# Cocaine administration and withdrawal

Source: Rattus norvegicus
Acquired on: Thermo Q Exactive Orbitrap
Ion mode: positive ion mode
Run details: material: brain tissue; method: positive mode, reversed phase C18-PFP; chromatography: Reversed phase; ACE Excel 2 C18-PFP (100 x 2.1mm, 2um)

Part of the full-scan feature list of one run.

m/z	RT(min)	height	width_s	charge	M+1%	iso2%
860.5	2.85	6.8e4	2	-	-	-
728.8	2.85	6.6e4	2	-	-	-
868.0	2.85	5.3e4	5	-	-	-
890.4	2.85	5.0e4	3	-	-	-
635.8	2.85	4.9e4	5	-	-	-
594.0	2.85	4.9e4	7	-	-	-
594.8	2.85	4.7e4	4	-	-	-
677.4	2.85	3.7e4	4	-	-	-
997.7	2.85	3.7e4	4	-	-	-
537.3	2.85	3.1e4	4	-	-	-
898.2	2.85	3.0e4	3	-	-	-
831.8	2.85	3.0e4	4	-	-	-
82.6	2.85	2.6e4	4	-	-	-
746.5	2.85	2.6e4	4	-	-	-
830.3	2.85	2.6e4	5	-	-	-
994.2	2.85	2.5e4	3	-	-	-
552.4	2.85	2.5e4	3	-	-	-
720.7	2.85	2.4e4	7	-	-	-
636.9	2.86	4.3e4	4	-	-	-
692.8	2.86	4.3e4	4	-	-	-
235.4	2.86	4.2e4	2	-	-	-
560.3	2.86	3.8e4	2	-	-	-
456.7	2.86	3.7e4	2	-	-	-
835.8	2.86	3.4e4	3	-	-	-
617.6	2.86	2.6e4	6	-	-	-
840.8	2.86	2.4e4	5	-	-	-
888.5	2.86	8.2e4	2	-	-	-
474.2	2.86	7.5e4	3	-	-	-
445.2	2.86	6.6e4	3	1	45	-
314.3	2.86	4.9e4	2	-	-	-
616.1	2.86	2.5e4	4	-	-	-
500.7	2.87	8.8e4	2	-	-	-
508.9	2.87	5.7e4	2	-	-	-
678.0	2.87	5.5e4	2	-	-	-
806.3	2.87	4.9e4	4	-	-	-
676.3	2.87	4.8e4	5	-	-	-
645.4	2.87	4.6e4	4	-	-	-
717.4	2.87	4.4e4	1	-	-	-
807.2	2.87	4.2e4	3	-	-	-
611.4	2.87	4.1e4	4	-	-	-
